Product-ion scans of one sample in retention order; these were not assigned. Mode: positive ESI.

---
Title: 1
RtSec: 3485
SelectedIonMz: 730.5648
ms2:
  184.0734: 465
  339.2894: 616
  340.2929: 999
  341.2959: 617
  390.2770: 95
  391.2806: 148
  392.2834: 80

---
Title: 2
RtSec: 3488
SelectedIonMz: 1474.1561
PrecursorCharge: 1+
ms2:
  629.6425: 141
  703.9552: 52
  728.8259: 42
  730.7622: 54
  744.6096: 92
  746.5364: 592
  759.0070: 74
  772.6669: 999
  994.9352: 108
  1135.7378: 114
  1189.5885: 51
  1412.8887: 74
  1427.8203: 44

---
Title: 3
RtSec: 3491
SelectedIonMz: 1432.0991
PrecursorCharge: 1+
ms2:
  339.2792: 250
  340.4065: 142
  364.2867: 296
  365.2625: 150
  390.2747: 749
  391.2786: 376
  392.3427: 121
  462.4164: 60
  561.6414: 90
  562.6735: 142
  563.6074: 730
  587.6188: 97
  588.6117: 157
  589.7079: 63
  702.6130: 556
  703.6904: 544
  704.6455: 849
  711.7711: 74
  728.6272: 999
  729.6499: 961
  730.6478: 522
  950.9664: 183
  951.8497: 426
  952.9303: 405
  1291.1683: 47

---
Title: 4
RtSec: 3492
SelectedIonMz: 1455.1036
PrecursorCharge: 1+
ms2:
  339.3028: 148
  364.3331: 50
  390.2987: 336
  392.3204: 220
  393.3659: 76
  563.6312: 104
  587.7629: 122
  611.7325: 52
  702.6632: 94
  703.6781: 122
  704.7333: 132
  710.6721: 50
  728.6121: 999
  752.6768: 410
  753.7053: 340
  754.7494: 199
  954.0028: 56
  954.8988: 74
  976.0027: 57
  977.0049: 292

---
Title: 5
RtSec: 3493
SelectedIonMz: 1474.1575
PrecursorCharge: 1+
ms2:
  591.7476: 55
  706.6431: 117
  710.7578: 57
  720.8074: 140
  730.7822: 206
  732.6882: 807
  744.6932: 999
  746.6793: 261
  748.7455: 136
  758.7448: 178
  772.8640: 69
  774.6870: 68
  795.5143: 75
  817.9388: 60
  913.7695: 93
  1192.9669: 61
  1417.2703: 111
  1431.5425: 56

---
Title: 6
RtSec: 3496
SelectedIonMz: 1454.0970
ms2:
  339.2926: 49
  361.3087: 81
  364.3078: 107
  392.2985: 303
  561.5790: 67
  611.6045: 101
  702.6189: 332
  752.5850: 999
  952.8265: 173
  974.8220: 147

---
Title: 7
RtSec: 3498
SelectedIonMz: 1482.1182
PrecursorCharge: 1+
ms2:
  390.2721: 56
  392.3858: 54
  534.3198: 110
  696.4712: 61
  720.6285: 758
  721.7084: 566
  722.6869: 193
  733.9445: 260
  734.7738: 125
  735.7189: 685
  736.8405: 204
  746.7416: 448
  747.7344: 999
  748.7402: 808
  750.8425: 70
  760.7111: 238
  761.7467: 464
  762.7292: 441
  764.1746: 92
  776.8471: 96
  859.9845: 149
  901.8407: 66
  917.8047: 89
  918.8777: 146
  930.7700: 66
  946.0587: 90
  1035.7935: 68
  1320.1249: 59

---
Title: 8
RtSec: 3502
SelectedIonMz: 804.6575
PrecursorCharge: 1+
ms2:
  390.2816: 395
  415.3221: 140
  416.3680: 50
  605.5977: 999
  619.6317: 109
  663.6260: 235
  746.6553: 278
  786.5916: 80

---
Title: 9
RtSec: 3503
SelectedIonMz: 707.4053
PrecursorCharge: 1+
ms2:
  184.0372: 174
  322.0452: 414
  333.3748: 313
  350.7424: 65
  351.4249: 999
  564.7039: 44
  565.6947: 59
  566.6795: 136
  609.6288: 62
  689.9744: 197
  690.5869: 480

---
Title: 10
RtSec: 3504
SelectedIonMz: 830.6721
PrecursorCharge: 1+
ms2:
  184.0154: 773
  185.0925: 48
  186.2312: 66
  270.0928: 45
  386.4128: 73
  445.5169: 222
  446.6516: 129
  470.4465: 182
  519.5487: 42
  563.8333: 69
  605.7022: 71
  630.8464: 107
  631.7061: 863
  645.8193: 999
  647.8577: 45
  689.7108: 537
  707.7346: 94
  716.7866: 41
  732.7224: 43
  768.2875: 79
  770.7887: 80
  771.7197: 943
  772.8313: 215
  773.6591: 138
  787.6398: 273
  788.3071: 78
  794.7643: 46
  812.8361: 416

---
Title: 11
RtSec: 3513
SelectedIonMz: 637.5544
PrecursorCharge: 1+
ms2:
  289.3294: 59
  305.3601: 70
  307.3265: 999
  311.2998: 60
  581.3271: 89
  619.6804: 255

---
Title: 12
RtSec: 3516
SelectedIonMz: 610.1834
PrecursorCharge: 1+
ms2:
  147.0657: 44
  149.0449: 129
  221.0844: 292
  239.0950: 95
  266.9990: 114
  281.0512: 189
  285.0097: 204
  299.0618: 127
  355.0701: 999
  400.9847: 149
  415.0369: 101
  418.9952: 45

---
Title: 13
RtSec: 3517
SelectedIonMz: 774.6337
ms2:
  184.0193: 999
  185.0105: 177
  185.9904: 42
  633.5767: 75
  731.5942: 419

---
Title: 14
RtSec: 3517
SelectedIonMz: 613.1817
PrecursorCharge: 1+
ms2:
  147.0657: 97
  149.0449: 257
  221.0846: 377
  222.0851: 265
  223.0809: 214
  239.0956: 91
  240.0957: 94
  266.9996: 92
  267.9996: 105
  268.9964: 100
  281.0515: 164
  282.0519: 164
  283.0489: 196
  284.0492: 92
  285.0098: 191
  286.0101: 190
  287.0069: 221
  299.0621: 118
  300.0618: 113
  301.0591: 126
  355.0705: 470
  356.0709: 854
  357.0681: 999
  358.0682: 968
  402.9829: 181
  403.9827: 182
  417.0349: 97
  418.0347: 151

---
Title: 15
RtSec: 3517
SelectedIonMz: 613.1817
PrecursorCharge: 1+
ms2:
  221.0367: 41
  282.0344: 43
  283.0150: 51
  355.0799: 390
  356.0932: 815
  357.0918: 986
  358.0837: 999
  373.1293: 50
  374.0729: 58
  580.1996: 116
  596.0522: 104

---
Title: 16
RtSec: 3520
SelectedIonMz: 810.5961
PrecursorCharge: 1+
ms2:
  146.9819: 999
  184.0736: 480
  467.2541: 52
  605.5513: 538
  627.5326: 864
  751.5254: 286
  810.5992: 124

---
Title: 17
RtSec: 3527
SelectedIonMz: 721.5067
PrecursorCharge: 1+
ms2:
  184.0214: 999
  185.0239: 172
  579.7796: 50
  580.6172: 102
  581.7114: 163
  663.4610: 112

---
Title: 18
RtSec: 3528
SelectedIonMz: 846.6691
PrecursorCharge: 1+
ms2:
  184.0436: 151
  659.6474: 59
  660.7462: 40
  661.6786: 555
  705.6146: 347
  786.6708: 80
  787.6284: 580
  788.6799: 999
  828.7010: 47

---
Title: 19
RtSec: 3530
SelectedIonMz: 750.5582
ms2:
  95.0852: 44
  120.9661: 207
  121.1009: 47
  145.9979: 70
  164.0084: 603
  184.0735: 942
  185.0770: 356
  186.0779: 356
  187.0812: 72
  307.2994: 107
  359.2584: 52
  361.2730: 97
  364.2620: 58
  387.2899: 372
  439.2200: 144
  587.5413: 219
  607.5569: 97
  608.5612: 62
  609.5043: 176
  609.5842: 159
  707.4996: 999

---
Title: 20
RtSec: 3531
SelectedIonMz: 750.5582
ms2:
  184.0296: 295
  185.0105: 134
  186.0003: 113
  361.3038: 68
  364.2849: 290
  387.3523: 112
  390.3759: 165
  392.3100: 92
  414.3793: 77
  606.7100: 43
  607.6373: 157
  608.6613: 170
  609.6409: 440
  627.6465: 58
  663.5080: 80
  707.5838: 999
  732.5372: 81

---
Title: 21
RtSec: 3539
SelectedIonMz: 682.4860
ms2:
  283.2705: 133
  297.2682: 183
  359.3914: 144
  369.1970: 118
  391.2807: 240
  396.3121: 247
  406.2641: 305
  414.3607: 172
  426.4048: 291
  440.7548: 149
  444.3476: 131
  536.5928: 175
  537.6054: 963
  538.5222: 255
  542.6329: 174
  558.7283: 244
  559.5613: 415
  562.5981: 198
  584.5733: 262
  608.4293: 132
  611.4509: 170
  621.5968: 163
  622.4668: 216
  647.2951: 316
  653.7635: 145
  664.5887: 963
  665.5029: 999
  674.5226: 154

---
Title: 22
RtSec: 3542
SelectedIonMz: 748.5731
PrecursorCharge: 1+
ms2:
  184.0318: 198
  184.9833: 42
  605.6866: 86
  606.7802: 165
  607.6716: 999

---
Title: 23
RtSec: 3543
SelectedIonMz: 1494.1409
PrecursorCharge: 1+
ms2:
  605.6776: 875
  606.6392: 566
  607.7755: 175
  706.7118: 466
  720.6888: 60
  721.7952: 69
  731.9084: 84
  732.7675: 102
  734.8031: 156
  735.7902: 116
  746.7109: 943
  747.6920: 999
  748.6946: 635
  760.7825: 367
  761.7522: 107
  763.0391: 123
  772.8821: 119
  773.7292: 231
  774.8942: 83
  788.1682: 60
  788.8354: 311
  791.0839: 71
  791.9982: 64
  802.7235: 113
  930.9865: 92
  971.8207: 75
  1347.9222: 123
  1435.2155: 185

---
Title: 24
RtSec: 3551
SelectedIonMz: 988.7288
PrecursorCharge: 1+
ms2:
  243.9812: 112
  311.2668: 202
  341.3814: 206
  352.1745: 114
  366.4119: 185
  375.1249: 97
  384.1779: 167
  528.6156: 112
  605.4300: 106
  646.5839: 356
  664.7459: 212
  666.1840: 123
  680.5373: 99
  684.4455: 105
  688.5912: 116
  748.5762: 359
  772.6270: 157
  788.6348: 106
  811.0136: 177
  826.7912: 239
  830.6411: 296
  836.5945: 104
  859.6956: 137
  872.2582: 91
  928.9041: 419
  970.8408: 999
  977.4385: 249
  980.7026: 296

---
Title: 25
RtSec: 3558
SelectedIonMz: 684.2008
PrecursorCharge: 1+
ms2:
  147.0656: 152
  149.0448: 462
  167.0555: 52
  207.0324: 145
  221.0843: 489
  223.0639: 81
  225.0430: 401
  239.0948: 145
  266.2843: 148
  266.9988: 180
  281.0511: 263
  285.0097: 366
  299.0618: 183
  324.9860: 116
  341.0176: 999
  355.0702: 309
  359.0286: 724
  400.9845: 221
  418.9951: 59

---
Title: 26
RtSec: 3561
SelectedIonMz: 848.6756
ms2:
  183.9924: 999
  221.8838: 48
  649.7476: 71
  663.7050: 79
  665.6315: 71
  707.7097: 456
  747.6771: 320
  761.6639: 46
  766.7160: 101
  789.6598: 536
  790.7067: 292
  810.7590: 44
  830.6047: 89
  831.5347: 60

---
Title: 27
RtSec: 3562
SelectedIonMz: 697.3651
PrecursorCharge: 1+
ms2:
  305.2927: 210
  323.3187: 999
  340.0232: 293
  678.7848: 53
  680.2731: 772

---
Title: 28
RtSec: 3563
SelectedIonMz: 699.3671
ms2:
  305.2660: 146
  306.2772: 46
  307.3020: 77
  323.3384: 794
  324.3148: 244
  340.1197: 120
  341.0352: 110
  341.9727: 164
  681.1836: 112
  682.4235: 999

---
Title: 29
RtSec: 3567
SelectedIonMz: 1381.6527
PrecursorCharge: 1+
ms2:
  593.6514: 408
  655.6057: 362
  713.4923: 383
  731.3928: 85
  742.8196: 115
  789.1204: 733
  811.7805: 643
  813.7242: 424
  814.7949: 882
  815.7253: 480
  837.7433: 201
  853.8702: 142
  860.9390: 795
  928.9696: 290
  997.5542: 430
  1014.7881: 130
  1015.9327: 325
  1074.9432: 469
  1177.8831: 737
  1179.0352: 412
  1321.7169: 556
  1344.9354: 698
  1364.5076: 999

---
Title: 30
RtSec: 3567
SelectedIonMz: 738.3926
ms2:
  120.9661: 179
  145.9979: 52
  164.0084: 518
  184.0734: 147
  185.0770: 52
  186.0779: 43
  293.2840: 117
  294.3155: 188
  295.3189: 179
  400.2596: 40
  441.2379: 101
  575.5406: 225
  597.5221: 155
  695.4991: 999

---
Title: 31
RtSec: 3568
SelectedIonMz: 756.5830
ms2:
  95.0853: 44
  146.9819: 67
  184.0735: 114
  295.3191: 42
  363.2900: 550
  364.2929: 999
  365.2958: 627
  391.3211: 45
  392.2999: 106
  392.3206: 110
  393.2964: 174
  394.2989: 99
  551.5466: 47
  615.5708: 57
  697.5165: 186
  756.5894: 55

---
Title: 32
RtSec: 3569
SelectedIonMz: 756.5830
ms2:
  363.3302: 173
  364.3271: 354
  365.3202: 254
  366.2957: 49
  392.3513: 690
  393.3359: 999
  394.3247: 503
  615.6590: 230
  697.5982: 307
  737.6695: 53
  738.6552: 285

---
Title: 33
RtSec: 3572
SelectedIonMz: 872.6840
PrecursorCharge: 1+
ms2:
  184.0925: 175
  309.3146: 463
  464.4885: 123
  490.5968: 42
  506.5151: 45
  564.6359: 109
  588.4429: 75
  626.9544: 51
  661.8770: 105
  673.7542: 92
  686.4071: 54
  687.8395: 999
  689.6470: 52
  731.0008: 74
  731.7560: 837
  771.7836: 46
  790.6832: 96
  809.7953: 40
  810.7888: 62
  812.8242: 135
  813.7126: 465
  814.7703: 614
  854.9271: 233
  855.8330: 207

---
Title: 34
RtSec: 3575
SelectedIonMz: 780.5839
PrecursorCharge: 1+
ms2:
  363.3423: 87
  387.3663: 127
  388.3713: 209
  389.3850: 117
  390.3402: 165
  391.4500: 76
  392.3842: 531
  393.3646: 651
  394.3478: 269
  418.3828: 339
  420.3845: 93
  421.3954: 135
  422.4192: 61
  639.6555: 999
  721.5995: 286
  761.7154: 78
  762.7068: 273

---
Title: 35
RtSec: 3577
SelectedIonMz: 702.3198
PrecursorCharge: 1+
ms2:
  266.2843: 59
  311.2594: 40
  339.2893: 999
  364.2614: 130
  702.3220: 171

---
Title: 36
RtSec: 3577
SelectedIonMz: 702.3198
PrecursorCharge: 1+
ms2:
  339.3495: 229
  364.3217: 999
  392.4147: 45
  684.6352: 117

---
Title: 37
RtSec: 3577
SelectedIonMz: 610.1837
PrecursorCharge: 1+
ms2:
  149.0449: 135
  221.0845: 321
  239.0952: 92
  266.9991: 118
  281.0513: 207
  285.0098: 200
  299.0619: 139
  355.0702: 999
  400.9848: 152
  415.0370: 102
  418.9951: 44

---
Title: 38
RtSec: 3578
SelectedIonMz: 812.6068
ms2:
  146.9819: 586
  147.9853: 42
  184.0735: 999
  185.0770: 54
  207.9983: 119
  605.5509: 77
  606.5538: 255
  607.5576: 91
  627.5320: 123
  628.5354: 600
  629.5391: 220
  752.5279: 370
  753.5323: 157
  812.6082: 111

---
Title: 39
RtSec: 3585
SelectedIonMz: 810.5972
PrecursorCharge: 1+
ms2:
  146.9819: 999
  184.0735: 401
  467.2541: 58
  605.5509: 532
  627.5323: 740
  751.5247: 192
  810.6020: 73

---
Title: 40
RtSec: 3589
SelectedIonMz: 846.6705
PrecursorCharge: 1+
ms2:
  146.9821: 41
  164.0085: 63
  184.0735: 999
  661.6132: 115
  705.5727: 134

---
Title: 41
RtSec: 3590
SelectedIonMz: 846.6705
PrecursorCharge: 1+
ms2:
  184.0460: 51
  661.6761: 999
  705.7072: 182
  787.5998: 124
  788.6468: 127
  803.5911: 97

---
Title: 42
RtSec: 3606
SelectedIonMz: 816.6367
ms2:
  183.9826: 999
  184.9747: 288
  185.9660: 89
  631.6407: 236
  757.5631: 130
  773.5833: 55

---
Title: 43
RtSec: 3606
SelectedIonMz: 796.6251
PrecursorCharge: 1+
ms2:
  183.9802: 596
  654.8596: 59
  655.6490: 999
  736.6158: 252
  737.5740: 172

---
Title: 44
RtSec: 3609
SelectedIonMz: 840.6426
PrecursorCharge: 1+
ms2:
  184.0304: 999
  207.9727: 41
  633.6573: 55
  655.6876: 785
  753.6089: 51
  781.6626: 120
  782.7693: 46
  797.5870: 41

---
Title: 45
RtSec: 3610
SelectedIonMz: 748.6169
ms2:
  184.0156: 999
  185.0025: 236
  186.0297: 94
  364.2731: 134
  385.3235: 59
  605.6717: 72
  606.6923: 110
  607.6669: 769
  730.6068: 43

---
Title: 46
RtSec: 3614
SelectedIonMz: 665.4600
ms2:
  552.3325: 147
  553.3360: 284
  608.3950: 244
  609.3978: 999
  665.4518: 967

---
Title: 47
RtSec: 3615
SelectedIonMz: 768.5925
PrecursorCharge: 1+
ms2:
  95.0854: 53
  109.1012: 41
  120.9661: 98
  146.9819: 358
  164.0085: 157
  184.0736: 999
  337.2742: 51
  341.3053: 98
  363.2897: 61
  379.3211: 286
  390.2769: 46
  563.5408: 319
  585.5233: 149
  605.5508: 184
  627.5316: 259
  670.4760: 57
  709.5150: 531
  768.5876: 60

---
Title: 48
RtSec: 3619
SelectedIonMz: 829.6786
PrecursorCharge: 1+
ms2:
  183.9428: 999
  630.6218: 134
  688.7272: 46
  770.6621: 40
  786.6448: 136
  811.7195: 359

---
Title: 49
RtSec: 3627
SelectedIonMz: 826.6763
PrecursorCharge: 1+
ms2:
  120.9662: 51
  124.9997: 55
  184.0735: 999
  185.0771: 90
  186.0776: 42
  222.0144: 68
  643.5896: 42

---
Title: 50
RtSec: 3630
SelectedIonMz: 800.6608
ms2:
  184.0143: 999
  184.9881: 167
  185.9833: 42
  659.6952: 206
  757.6411: 108
  782.7540: 79

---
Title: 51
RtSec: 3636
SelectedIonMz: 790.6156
ms2:
  184.0165: 623
  185.0066: 129
  185.9909: 44
  605.6337: 999

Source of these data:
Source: Homo sapiens
Mass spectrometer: LTQ Orbitrap Velos
Study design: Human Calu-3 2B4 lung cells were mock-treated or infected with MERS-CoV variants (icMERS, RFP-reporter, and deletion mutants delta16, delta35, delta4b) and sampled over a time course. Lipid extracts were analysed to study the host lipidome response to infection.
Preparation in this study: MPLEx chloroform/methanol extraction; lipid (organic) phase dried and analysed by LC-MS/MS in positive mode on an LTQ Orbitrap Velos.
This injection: treatment: MERS-CoV expressing RFP infection; method: lipidomics, positive mode; material: Calu-3 2B4 cells; time: 3 hours
Study: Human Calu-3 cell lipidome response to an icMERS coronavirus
